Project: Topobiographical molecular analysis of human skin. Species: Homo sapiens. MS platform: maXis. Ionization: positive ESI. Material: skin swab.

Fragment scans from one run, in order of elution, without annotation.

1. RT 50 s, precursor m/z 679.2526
mz,intensity
184.0974,5
200.9681,7
327.1855,6
337.1028,78
338.1065,15
352.9961,6
365.1339,100
366.1353,43
367.1438,12
532.0751,6

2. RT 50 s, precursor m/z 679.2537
mz,intensity
163.0784,5
337.1026,51
338.1127,10
365.1337,100
366.1385,34
367.1362,8
368.0575,6
395.1581,6
459.9747,6
496.9899,6

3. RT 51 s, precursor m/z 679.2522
mz,intensity
130.0506,4
159.0440,6
337.1023,68
338.1071,18
339.0177,6
365.1336,100
366.1376,34
368.1452,4
533.1029,5
562.6127,5

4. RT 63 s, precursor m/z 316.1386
mz,intensity
105.0320,22
123.0861,4
128.0629,5
138.1794,5
149.0576,100
150.0611,14
177.0899,20
191.0156,4
219.0633,4
237.0532,4

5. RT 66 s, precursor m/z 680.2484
mz,intensity
179.0051,8
313.0537,6
337.1035,69
338.1057,20
339.1038,9
365.1340,100
366.1382,25
367.1362,9
368.1337,6
638.3521,6

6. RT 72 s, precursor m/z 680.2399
mz,intensity
199.0644,5
280.9207,5
301.0008,5
337.1030,33
338.1062,15
339.1055,7
365.1347,100
366.1383,45
367.1433,7
490.1083,5

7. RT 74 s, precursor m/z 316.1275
mz,intensity
105.0322,18
106.0367,5
135.0424,6
148.8695,7
149.0578,100
150.0615,9
157.0854,9
177.0903,37
178.0938,6
264.0992,6

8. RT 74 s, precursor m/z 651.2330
mz,intensity
118.0652,7
229.0139,6
245.0164,7
257.0454,6
259.0894,6
299.0723,7
312.2556,6
337.1029,100
338.1080,15
339.1053,12

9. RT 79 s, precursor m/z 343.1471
mz,intensity
105.0322,41
106.0352,7
163.0744,100
163.1062,9
164.0780,12
167.1016,5
181.0885,5
183.0980,11
193.1510,5
289.0156,5

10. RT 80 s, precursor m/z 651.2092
mz,intensity
194.9318,7
311.1675,7
337.1024,100
338.1086,29
339.1129,11
354.0202,7
355.1171,7
554.1140,6
561.0244,6
630.5348,6

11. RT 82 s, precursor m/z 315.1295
mz,intensity
105.0333,35
106.0359,11
109.1042,7
115.0752,6
117.0736,7
149.0585,100
150.0597,23
177.0894,27
178.0904,9
223.1014,7

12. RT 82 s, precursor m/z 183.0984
mz,intensity
97.9670,56
98.9710,15
125.0607,18
125.9859,19
141.9588,19
155.0691,15
159.9679,19
165.0874,23
181.0832,27
183.0996,100

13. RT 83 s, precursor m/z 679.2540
mz,intensity
257.0646,6
313.2015,6
335.1777,6
337.1046,50
338.1046,26
339.0995,9
347.0412,6
365.1340,100
366.1391,27
367.1458,9

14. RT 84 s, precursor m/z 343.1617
mz,intensity
105.0325,64
106.0366,7
111.0775,4
162.0011,4
163.0741,100
164.0806,13
165.0762,6
181.0832,6
183.0967,15
341.1535,6

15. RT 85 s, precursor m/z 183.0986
mz,intensity
97.9695,24
113.9632,11
125.0570,13
133.0261,12
141.9555,15
153.0500,6
159.9665,12
165.0900,11
181.0828,11
183.0986,100

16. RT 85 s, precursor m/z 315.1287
mz,intensity
105.0326,23
106.0360,5
127.0525,7
149.0587,100
150.0608,9
177.0902,31
178.0938,7
273.0722,7
295.1929,5
313.1606,7

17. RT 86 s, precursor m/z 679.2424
mz,intensity
105.0433,6
188.0241,6
218.9986,5
337.1026,56
338.1065,17
339.1054,5
365.1319,100
366.1364,31
367.1401,6
605.0327,5

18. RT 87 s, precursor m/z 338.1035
mz,intensity
85.9626,9
163.0796,12
164.0751,11
200.0559,10
205.0585,10
206.0932,10
230.0743,10
267.1582,9
292.1302,10
338.1076,100

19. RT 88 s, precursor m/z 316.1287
mz,intensity
105.0318,32
106.0365,6
143.1070,7
149.0578,100
150.0645,10
174.1363,6
177.0897,23
178.0931,11
200.1009,5
273.7627,5

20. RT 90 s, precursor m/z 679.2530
mz,intensity
229.0771,4
274.9382,4
286.9845,5
337.1003,45
338.1124,10
358.0830,5
365.1328,100
366.1377,19
392.9754,4
470.6617,4

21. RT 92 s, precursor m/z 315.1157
mz,intensity
105.0319,57
141.0572,6
149.0584,100
150.0606,17
177.0900,18
221.9804,6
305.1370,7
313.1030,7
313.1682,13
313.2473,7

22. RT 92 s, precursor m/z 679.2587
mz,intensity
279.9254,4
297.1125,5
337.1014,44
338.1038,12
365.1344,100
366.1388,28
368.2672,4
411.1125,4
555.5988,4
558.5081,4

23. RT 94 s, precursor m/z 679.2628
mz,intensity
161.0939,4
337.1040,59
338.1069,27
339.1071,5
365.1339,100
366.1366,35
367.1379,4
433.9344,4
485.0729,4
526.0568,4

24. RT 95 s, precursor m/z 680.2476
mz,intensity
213.9442,4
278.0193,4
293.0314,4
335.1813,4
337.1033,60
338.1056,12
338.2494,4
365.1329,100
366.1371,44
367.1354,6

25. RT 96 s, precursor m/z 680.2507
mz,intensity
117.0393,4
213.0234,4
220.0888,4
267.1486,4
337.1029,44
365.1337,100
366.1359,15
367.1047,4
367.1434,5
444.1053,4

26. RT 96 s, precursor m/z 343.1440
mz,intensity
105.0325,66
106.0381,6
122.0385,6
163.0734,100
164.0767,25
186.9707,6
191.0652,6
258.0571,6
263.0167,6
320.8513,7

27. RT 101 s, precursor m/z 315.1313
mz,intensity
105.0321,38
106.0346,6
140.8848,6
149.0585,100
150.0600,10
177.0897,30
269.0690,6
273.0229,6
293.9100,6
313.1644,10

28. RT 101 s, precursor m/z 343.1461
mz,intensity
97.0322,4
105.0328,51
110.0386,3
153.8913,3
163.0739,100
164.0770,18
215.0332,3
270.0843,3
283.0909,3
327.0740,5

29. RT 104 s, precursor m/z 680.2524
mz,intensity
91.0534,5
223.0599,5
319.9686,5
337.1031,67
338.1058,7
365.1329,100
366.1338,16
367.1398,7
543.5510,5
560.4503,5

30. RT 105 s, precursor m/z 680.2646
mz,intensity
105.0321,8
211.1587,4
261.1064,4
337.1020,59
338.1039,21
339.2044,4
365.1341,100
365.1952,4
366.1397,19
605.9870,4

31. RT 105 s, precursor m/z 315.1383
mz,intensity
105.0326,52
106.0389,8
122.0253,7
149.0598,100
170.0391,7
177.0900,14
185.0860,9
244.0000,7
295.1828,7
313.1580,13

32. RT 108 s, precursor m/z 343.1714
mz,intensity
105.0319,34
163.0743,100
163.9402,6
164.0789,19
239.0502,7
263.1116,6
273.0723,6
285.1318,6
317.0449,11
319.0517,6

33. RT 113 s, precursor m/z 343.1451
mz,intensity
105.0332,63
106.0345,9
163.0737,100
164.0779,28
165.0812,6
181.0511,8
185.0833,7
211.0721,7
341.1662,6
341.2694,10

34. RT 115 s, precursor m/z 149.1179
mz,intensity
90.9017,22
105.0327,100
106.0367,36
107.0848,39
110.0095,21
119.0807,21
121.0259,20
130.0053,24
132.0021,40
141.0501,20

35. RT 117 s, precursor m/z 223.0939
mz,intensity
141.0949,7
141.9543,10
144.9944,7
159.9956,7
168.0789,7
174.9663,7
179.0024,7
209.0837,7
221.0762,16
223.0930,100

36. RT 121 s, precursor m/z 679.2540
mz,intensity
98.9719,4
105.0311,4
122.0384,4
251.0501,4
337.1023,49
338.1053,15
365.1338,100
366.1344,19
367.1405,10
516.2219,4

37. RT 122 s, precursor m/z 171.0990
mz,intensity
118.0458,4
121.0511,3
127.0772,3
141.0529,24
142.0580,5
151.0437,4
155.0392,4
169.0472,22
169.0822,4
171.0980,100

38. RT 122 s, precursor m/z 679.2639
mz,intensity
224.0438,4
321.1005,5
323.0486,5
337.1044,49
338.1057,12
339.1078,4
365.1333,100
366.1380,22
367.1328,7
393.1292,5

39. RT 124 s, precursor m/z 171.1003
mz,intensity
94.0291,4
95.0872,4
103.0398,3
109.0310,4
112.9544,5
115.0773,3
130.0148,4
141.0539,26
169.0496,15
171.0981,100

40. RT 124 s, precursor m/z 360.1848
mz,intensity
105.0316,32
141.0689,6
163.0740,100
164.0759,12
177.0923,7
181.0477,7
193.0737,5
264.0347,6
301.0615,7
343.1410,6

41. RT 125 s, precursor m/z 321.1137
mz,intensity
101.0595,6
112.0035,6
151.0338,5
171.0979,100
172.0982,16
215.0119,6
255.0698,6
277.0934,9
319.1374,7
321.1136,7

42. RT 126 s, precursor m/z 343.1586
mz,intensity
95.0479,5
105.0329,40
116.9854,5
133.0835,9
140.0436,5
163.0747,100
164.0767,10
181.0477,15
193.0461,9
226.0420,6

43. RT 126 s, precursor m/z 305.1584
mz,intensity
94.0399,11
122.0352,26
137.0585,97
138.0609,16
169.0595,12
185.0894,10
268.0752,13
273.1116,12
283.0205,12
305.1557,100

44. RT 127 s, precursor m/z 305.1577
mz,intensity
122.0342,4
123.0389,5
137.0585,100
138.0619,8
151.0337,6
179.0688,4
197.0574,4
242.0905,4
303.0864,5
305.1544,45

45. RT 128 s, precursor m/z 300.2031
mz,intensity
122.0359,18
137.0583,100
141.0712,15
152.0641,14
177.0905,33
178.0945,16
185.0834,14
239.1436,13
257.2446,20
283.1686,12

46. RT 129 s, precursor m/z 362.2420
mz,intensity
95.0470,8
105.0322,73
117.0671,11
153.0931,8
163.0742,100
164.0777,19
167.0668,12
181.0471,22
318.1111,8
362.2405,43

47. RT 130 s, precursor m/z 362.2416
mz,intensity
105.0320,19
163.0743,100
164.0775,12
167.0715,14
181.0494,25
182.0514,9
185.0797,7
208.0959,6
321.1028,7
362.2389,54

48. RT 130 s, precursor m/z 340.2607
mz,intensity
105.0320,61
163.0730,100
197.9915,10
209.1641,9
210.0939,10
226.1884,9
259.0829,9
322.2461,42
338.1066,51
340.2557,48

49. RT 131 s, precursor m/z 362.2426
mz,intensity
105.0336,42
111.0817,10
163.0746,100
164.0787,42
167.0677,20
167.0938,10
181.0462,12
185.0820,13
243.0971,12
362.2405,94

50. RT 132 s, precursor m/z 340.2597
mz,intensity
105.0313,19
163.0744,100
181.0510,10
182.0556,7
298.2031,9
322.2509,26
323.2517,9
337.1180,8
338.1086,31
340.2579,37

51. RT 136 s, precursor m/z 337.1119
mz,intensity
114.0925,64
148.9767,64
168.0615,62
170.1012,62
185.0994,59
193.0819,64
279.0842,74
298.0829,59
335.1353,100
335.2343,59

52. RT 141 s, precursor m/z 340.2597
mz,intensity
105.0329,72
141.1185,9
163.0734,100
166.0214,9
204.0689,11
311.0518,11
322.1783,9
322.2462,15
338.1099,24
340.2576,53

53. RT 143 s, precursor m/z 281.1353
mz,intensity
149.0611,14
159.1115,12
164.1030,12
198.0866,13
227.1283,12
239.0685,12
241.0173,13
265.1374,15
279.1208,17
281.1346,100

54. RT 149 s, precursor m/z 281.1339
mz,intensity
90.9129,12
120.0762,12
151.1486,13
163.0808,13
197.0382,13
201.1004,16
241.0430,13
265.1395,37
279.0860,13
281.1339,100

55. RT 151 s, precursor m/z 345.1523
mz,intensity
105.0324,59
152.0568,8
153.0513,6
163.0737,100
164.0744,17
181.0485,8
181.0911,7
185.1629,7
303.0912,10
345.1501,55

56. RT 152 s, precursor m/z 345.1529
mz,intensity
104.0553,17
105.0330,100
106.0340,11
163.0733,97
164.0778,27
181.0496,19
195.0622,15
273.0984,10
325.0883,16
345.1496,44

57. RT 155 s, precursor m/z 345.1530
mz,intensity
97.0273,7
105.0332,49
106.0367,15
138.0298,7
163.0737,100
164.0783,14
181.0498,32
181.0828,10
291.1046,8
345.1508,66

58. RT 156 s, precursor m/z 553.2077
mz,intensity
110.0719,9
163.0199,5
181.0492,17
239.0868,8
337.1026,100
338.1082,32
343.1061,5
358.1544,5
510.9726,6
551.1906,5

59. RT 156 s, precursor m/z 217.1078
mz,intensity
101.0577,3
111.0435,30
129.0534,6
155.0691,68
156.0728,6
173.0799,89
174.0827,9
189.0896,2
199.0953,13
217.1064,100

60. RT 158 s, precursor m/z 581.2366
mz,intensity
167.0677,8
239.0845,7
249.1107,7
267.1534,7
337.0985,9
365.1344,100
366.1377,25
417.1493,17
431.1681,5
579.1978,13
